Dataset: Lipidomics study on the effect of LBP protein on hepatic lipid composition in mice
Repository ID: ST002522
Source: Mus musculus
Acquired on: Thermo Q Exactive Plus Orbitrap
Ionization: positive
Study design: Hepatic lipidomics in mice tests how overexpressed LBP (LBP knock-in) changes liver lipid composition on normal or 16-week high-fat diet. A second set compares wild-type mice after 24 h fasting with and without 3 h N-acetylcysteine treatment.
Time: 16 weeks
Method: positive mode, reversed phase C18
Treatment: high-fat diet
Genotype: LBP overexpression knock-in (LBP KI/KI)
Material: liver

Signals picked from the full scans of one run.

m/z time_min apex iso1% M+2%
1480.0425 9.38 9.9e5 100 51
1194.8239 9.38 8.2e5 69 26
1502.0244 9.38 7.0e5 90 -
778.4797 9.38 6.6e5 44 -
852.4759 9.38 5.3e5 54 -
599.5064 9.38 5.1e5 - -
846.4596 9.38 4.2e5 43 -
841.6464 9.38 3.8e5 82 107
1222.8519 9.38 3.7e5 - -
816.5544 9.38 3.0e5 54 -
1199.7790 9.38 2.9e5 - -
824.4781 9.38 2.8e5 - -
862.4311 9.38 2.5e5 - -
381.3165 9.38 1.6e5 - -
267.1600 9.38 1.1e5 - -
878.8188 9.38 9.8e4 - -
298.2750 9.38 9.1e4 - -
278.2206 9.38 8.2e4 - -
792.5903 9.41 8.1e5 - -
1506.0564 9.41 2.9e5 109 -
876.8037 9.41 2.3e5 - -
343.1552 9.41 1.1e5 - -
824.7725 9.41 1.1e5 - -
297.2071 9.41 1.1e5 - -
280.2645 9.41 1.1e5 - -
223.1337 9.41 1.0e5 - -
345.2649 9.41 9.8e4 - -
445.3696 9.41 7.9e4 - -
1528.0425 9.43 2.2e5 - -
902.8201 9.43 1.3e5 - -
754.5407 9.43 1.2e5 - -
283.2643 9.43 8.4e4 - -
430.3820 9.45 1.5e6 33 -
429.3743 9.45 6.3e5 - -
365.1067 9.45 3.0e5 - -
1576.0376 9.45 3.0e5 103 -
946.4789 9.45 2.7e5 73 -
866.4654 9.45 2.5e5 - -
940.4628 9.45 1.9e5 - -
519.4107 9.45 1.9e5 - -
874.7865 9.45 1.5e5 - -
930.4551 9.45 1.4e5 - -
210.1344 9.45 1.1e5 - -
1532.0741 9.47 1.4e6 90 45
720.5570 9.47 1.1e6 35 -
804.4953 9.47 1.0e6 39 -
818.6096 9.47 7.8e5 40 -
1554.0555 9.47 6.8e5 - -
878.4925 9.47 6.3e5 53 20
625.5222 9.47 5.8e5 - -
850.4950 9.47 4.4e5 42 -
872.4767 9.47 4.4e5 59 -
867.6645 9.47 3.8e5 - -
1556.0622 9.47 3.6e5 - -
217.1080 9.47 3.0e5 - -
826.4786 9.47 2.0e5 - -
687.2048 9.47 1.3e5 - -
355.2491 9.47 1.1e5 - -
846.5446 9.50 1.2e6 51 -
717.5937 9.50 9.3e5 53 -
933.5484 9.50 7.0e5 60 -
603.5375 9.50 6.6e5 46 -
202.1436 9.50 5.1e5 - -
930.6104 9.50 3.6e5 - -
202.1495 9.50 3.1e5 - -
1677.0975 9.50 3.0e5 - -
241.2170 9.50 1.4e5 - -
880.8355 9.50 1.4e5 - -
854.5696 9.50 8.5e4 - -
934.6405 9.52 6.9e5 52 -
836.6080 9.52 6.4e5 50 -
898.5584 9.52 4.6e5 55 -
1551.1258 9.52 3.7e5 - -
927.5335 9.52 3.6e5 - -
1572.0952 9.52 3.0e5 143 -
1594.0820 9.52 2.9e5 94 -
256.2644 9.52 2.6e5 - -
202.3945 9.52 2.5e5 - -
281.1756 9.52 1.6e5 - -
271.1913 9.52 1.5e5 - -
328.2486 9.52 1.4e5 - -
490.3758 9.52 1.4e5 - -
255.1964 9.52 1.3e5 - -
343.2491 9.52 1.2e5 - -
344.2438 9.52 1.1e5 - -
544.4590 9.52 1.1e5 - -
330.3012 9.52 1.1e5 - -
656.5847 9.52 1.0e5 - -
401.3427 9.52 1.0e5 - -
316.2493 9.52 9.6e4 - -
404.3020 9.52 9.4e4 - -
807.0719 9.54 2.3e6 25 -
1568.1697 9.54 1.4e6 92 -
843.6371 9.54 7.4e5 47 -
795.5773 9.54 7.2e5 - -
868.5404 9.54 7.1e5 - -
891.5469 9.54 6.1e5 39 -
301.5426 9.54 4.9e5 - -
828.6259 9.54 4.4e5 - -
884.5144 9.54 4.1e5 - -
293.2120 9.54 3.8e5 - -
354.3378 9.54 2.9e5 - -
281.2485 9.54 2.4e5 - -
201.8903 9.54 1.9e5 - -
419.3172 9.54 1.7e5 - -
290.1607 9.54 1.6e5 - -
325.2384 9.54 1.6e5 - -
211.1337 9.54 1.5e5 - -
480.5520 9.54 1.5e5 - -
888.5235 9.54 1.5e5 - -
337.2747 9.54 1.3e5 - -
505.3945 9.54 1.3e5 - -
251.1650 9.54 1.1e5 - -
573.9025 9.54 1.1e5 - -
228.1968 9.54 1.0e5 - -
323.1863 9.54 8.9e4 - -
766.5782 9.56 2.0e6 62 10
1590.1501 9.56 1.6e6 103 78
864.5284 9.56 6.5e5 46 48
942.5452 9.56 5.1e5 80 -
411.7712 9.56 4.9e5 58 -
936.5299 9.56 4.3e5 42 -
201.6391 9.56 4.0e5 - -
1500.1027 9.56 3.9e5 - -
904.5388 9.56 3.9e5 37 -
842.6408 9.56 3.2e5 - -
253.2171 9.56 2.7e5 - -
926.5210 9.56 2.6e5 - -
201.6451 9.56 2.6e5 - -
829.5600 9.56 1.7e5 - -
257.1392 9.56 1.5e5 - -
231.1236 9.56 1.5e5 - -
325.2021 9.56 1.5e5 - -
474.3810 9.56 1.4e5 - -
572.4903 9.56 1.3e5 - -
279.1964 9.56 1.2e5 - -
230.1760 9.56 1.0e5 - -
738.5077 9.59 2.5e6 40 -
748.5310 9.59 2.5e6 42 12
835.6073 9.59 1.8e6 - -
760.4897 9.59 7.0e5 37 -
770.5127 9.59 5.0e5 50 -
600.5227 9.59 2.5e5 - -
575.5057 9.59 2.3e5 - -
793.5593 9.59 2.2e5 - -
820.0777 9.59 2.2e5 - -
890.5364 9.59 2.1e5 - -
265.1807 9.59 1.7e5 - -
546.4381 9.59 1.6e5 - -
223.1702 9.59 1.5e5 - -
516.4278 9.59 1.5e5 - -
556.4439 9.59 1.0e5 - -
213.1493 9.59 8.9e4 - -
313.2019 9.59 8.4e4 - -
856.5862 9.61 7.2e5 54 26
918.6097 9.61 3.5e5 - -
778.5418 9.64 9.6e5 48 -
900.5736 9.64 6.7e5 66 23
1476.8604 9.64 3.2e5 - -
886.5595 9.64 3.0e5 - -
1454.8791 9.64 2.9e5 81 -
202.6475 9.64 2.4e5 - -
202.8986 9.64 1.2e5 - -
818.5704 9.66 2.6e6 50 15
1428.8626 9.66 9.6e5 74 35
1450.8445 9.66 8.7e5 76 39
848.5604 9.66 8.0e5 58 27
794.5698 9.66 6.4e5 - -
747.9086 9.66 2.8e5 48 -
844.5858 9.66 1.8e5 - -
202.6535 9.66 1.6e5 - -
869.6547 9.66 1.5e5 - -
269.2484 9.66 1.1e5 - -
786.5062 9.68 1.0e6 49 -
822.6035 9.68 6.2e5 58 -
838.5622 9.68 6.2e5 51 -
774.5469 9.68 5.4e5 62 -
596.1714 9.68 2.8e5 - -
854.4930 9.68 2.6e5 45 -
601.5244 9.68 2.0e5 - -
860.5448 9.68 1.7e5 54 -
848.4780 9.68 1.5e5 - -
651.4418 9.68 1.3e5 - -
780.4944 9.68 1.2e5 - -
904.8345 9.68 9.1e4 - -
814.5628 9.71 9.8e5 45 13
635.4679 9.71 2.5e5 - -
858.5267 9.71 1.5e5 48 -
711.4994 9.73 4.8e5 46 -
480.5522 9.73 4.6e5 - -
546.4879 9.73 3.3e5 - -
706.5437 9.73 3.2e5 43 -
727.4732 9.73 2.4e5 - -
524.5060 9.73 2.1e5 - -
232.1168 9.73 1.0e5 - -
288.9230 9.75 5.9e5 - -
226.9524 9.75 4.4e5 - -
220.9355 9.75 2.2e5 - -
768.5935 9.77 1.9e6 50 12
790.5759 9.77 3.0e5 50 -
304.8957 9.77 2.2e5 - -
750.5455 9.77 2.2e5 - -
356.9106 9.77 1.4e5 - -
424.8983 9.77 1.3e5 - -
216.9236 9.77 9.0e4 - -
758.2259 9.77 8.6e4 - -
372.8833 9.77 8.3e4 - -
661.4835 9.80 6.2e5 42 -
677.4580 9.80 2.7e5 48 -
742.5777 9.80 1.6e5 - -
413.2678 9.80 1.3e5 - -
794.6094 9.82 2.6e6 51 -
810.5081 9.82 6.1e5 45 -
937.5824 9.82 4.7e5 - -
878.4928 9.82 1.9e5 42 -
826.5625 9.82 1.2e5 - -
788.5229 9.84 1.5e6 49 -
794.5695 9.84 1.1e6 46 -
932.6264 9.84 8.1e5 57 -
816.5933 9.84 4.8e5 59 -
655.5695 9.84 4.5e5 - -
570.4596 9.84 1.1e5 - -
344.2293 9.84 8.2e4 - -
342.3005 9.84 8.1e4 - -
906.6100 9.87 2.5e6 53 14
629.5538 9.87 2.1e6 47 -
911.5663 9.87 1.3e6 53 24
889.5839 9.87 8.6e5 59 -
933.5480 9.87 4.3e5 - -
900.5735 9.87 2.9e5 68 -
848.5621 9.87 2.6e5 - -
255.2327 9.87 2.0e5 - -
243.1237 9.87 1.5e5 - -
820.6253 9.87 1.3e5 - -
217.1960 9.87 1.0e5 - -
512.4181 9.87 9.5e4 - -
296.2595 9.87 8.5e4 - -
742.5420 9.89 2.6e6 46 12
832.5874 9.89 1.8e6 57 -
1691.1861 9.89 1.5e6 - -
208.6541 9.89 1.5e6 16 -
208.8984 9.89 1.5e6 - -
1274.3885 9.89 9.4e5 - -
208.9048 9.89 8.0e5 - -
893.6529 9.89 6.6e5 45 -
878.6421 9.89 6.1e5 51 -
656.5280 9.89 6.0e5 51 -
887.5694 9.89 5.0e5 - -
941.5630 9.89 4.7e5 54 -
214.1432 9.89 4.7e5 - -
954.5515 9.89 3.7e5 97 -
934.5327 9.89 3.6e5 74 48
301.5480 9.89 3.2e5 - -
892.6571 9.89 3.1e5 - -
976.5383 9.89 3.1e5 79 -
862.5609 9.89 2.7e5 - -
1002.5201 9.89 2.4e5 - -
214.3941 9.89 2.2e5 - -
940.5477 9.89 2.2e5 - -
1060.5488 9.89 2.1e5 98 -
1043.5206 9.89 1.9e5 - -
237.2222 9.89 1.7e5 - -
309.2434 9.89 1.5e5 - -
1001.5346 9.89 1.3e5 - -
228.2332 9.89 1.2e5 - -
824.7738 9.89 9.6e4 - -
252.2048 9.89 9.5e4 - -
351.2542 9.89 8.3e4 - -
860.6202 9.91 2.4e6 61 17
918.5569 9.91 7.1e5 69 22
992.5604 9.91 6.9e5 63 -
436.7791 9.91 6.7e5 46 -
1273.3857 9.91 6.5e5 - -
914.5427 9.91 6.3e5 63 62
845.5918 9.91 6.2e5 119 -
986.5445 9.91 4.5e5 45 -
780.6380 9.91 4.4e5 - -
877.8054 9.91 2.6e5 - -
852.8041 9.91 2.5e5 - -
874.7888 9.91 2.3e5 - -
1006.4828 9.91 2.2e5 - -
215.1287 9.91 2.2e5 - -
845.0857 9.91 2.1e5 - -
213.1130 9.91 1.9e5 - -
881.7595 9.91 1.7e5 - -
460.3652 9.91 1.6e5 - -
329.2698 9.91 1.6e5 - -
356.3535 9.91 1.5e5 - -
270.2437 9.91 1.3e5 - -
350.2556 9.91 1.1e5 - -
253.1444 9.91 1.1e5 - -
204.1240 9.91 1.1e5 - -
392.2893 9.91 1.0e5 - -
370.2964 9.91 9.5e4 - -
415.2133 9.91 9.0e4 - -
269.1389 9.91 9.0e4 - -
469.3548 9.91 8.9e4 - -
268.1998 9.91 8.5e4 - -
302.2336 9.91 8.2e4 - -
792.5568 9.93 1.3e6 61 -
882.6008 9.93 5.0e5 53 -
831.5787 9.93 2.6e5 108 -
296.2313 9.93 2.3e5 - -
207.1389 9.93 1.4e5 - -
264.1968 9.93 1.2e5 - -
253.1808 9.93 1.2e5 - -
239.1287 9.93 1.2e5 - -
239.1651 9.93 1.1e5 - -
278.2206 9.93 1.1e5 - -
214.1810 9.93 7.8e4 - -
746.5135 9.96 1.2e6 50 -
798.6040 9.96 8.6e5 60 20
637.4836 9.96 4.3e5 - -
632.5291 9.96 3.7e5 - -
279.1601 9.96 2.4e5 - -
219.1388 9.96 8.1e4 - -
768.5575 9.98 2.2e6 44 -
754.5420 9.98 1.8e6 41 -
790.5396 9.98 6.6e5 46 -
776.5245 9.98 5.2e5 - -
744.5932 9.98 4.1e5 37 -
798.5053 9.98 1.8e5 - -
496.4228 9.98 9.1e4 - -
687.4996 10.00 2.0e6 44 13
682.5444 10.00 1.2e6 48 -
750.5463 10.00 1.2e6 48 12
703.4738 10.00 9.0e5 52 -
288.9230 10.00 5.2e5 - -
226.9525 10.00 3.8e5 - -
710.5763 10.00 2.0e5 48 -
794.5126 10.00 1.3e5 56 -
356.9106 10.00 1.3e5 - -
337.2750 10.00 1.1e5 - -
424.8983 10.00 1.0e5 - -
836.5442 10.00 9.5e4 - -
356.2896 10.00 8.9e4 - -
278.8942 10.00 8.1e4 - -
840.5784 10.03 7.6e5 48 17
764.5757 10.03 2.4e5 - -
788.5904 10.03 2.1e5 - -
863.5644 10.03 1.2e5 - -
388.2559 10.03 8.0e4 - -
998.2933 10.05 7.5e5 93 87
770.6087 10.05 2.3e5 - -
758.2264 10.05 9.2e4 - -
772.5281 10.07 1.9e6 39 15
757.0568 10.07 7.4e5 - -
892.5292 10.07 4.7e5 55 -
818.5260 10.07 4.5e5 - -
814.5149 10.07 3.5e5 57 43
886.5136 10.07 2.9e5 - -
793.6239 10.07 2.4e5 - -
854.5212 10.07 1.8e5 - -
228.1059 10.07 1.4e5 - -
609.4565 10.07 1.2e5 - -
288.2543 10.07 1.2e5 - -
269.1757 10.07 1.0e5 - -
488.3609 10.07 8.3e4 - -
605.5541 10.10 4.6e5 - -
887.5652 10.10 3.0e5 84 -
792.6258 10.10 1.4e5 - -
685.4403 10.10 1.3e5 - -
909.5474 10.10 1.1e5 - -
687.2042 10.10 1.0e5 - -
681.4898 10.10 9.9e4 - -
371.2806 10.10 9.4e4 - -
770.0637 10.12 6.3e5 90 -
820.5878 10.12 5.9e5 - -
708.5149 10.12 3.0e5 - -
587.4732 10.12 1.8e5 - -
438.3807 10.12 1.3e5 - -
840.5289 10.14 8.2e5 43 -
595.1627 10.14 7.6e5 - -
918.5465 10.14 7.2e5 - -
1163.8646 10.16 2.0e6 - -
813.5526 10.16 1.2e6 61 -
844.5403 10.16 8.5e5 - -
780.5621 10.16 7.3e5 - -
819.6370 10.16 5.8e5 - -
860.5142 10.16 4.8e5 - -
263.2379 10.16 3.3e5 - -
1187.8699 10.18 2.0e6 - -
1552.1368 10.20 2.5e6 114 60
807.5773 10.20 2.2e6 137 -
301.5496 10.20 1.5e6 - -
313.2383 10.20 3.9e5 - -
1212.3753 10.22 1.3e6 206 -
1606.6770 10.22 1.1e6 - -
796.5853 10.22 1.0e6 118 -
208.1432 10.22 4.3e5 - -
628.5544 10.22 4.1e5 - -
1596.1982 10.24 2.6e6 113 -
1237.3860 10.24 1.9e6 99 -
1625.1371 10.24 1.2e6 - -
818.5721 10.24 1.1e6 - -
838.5649 10.24 5.6e5 - -
821.5924 10.26 2.0e6 95 -
1618.1776 10.26 1.1e6 90 -
1226.3915 10.26 8.8e5 - -
277.2174 10.26 7.3e5 - -
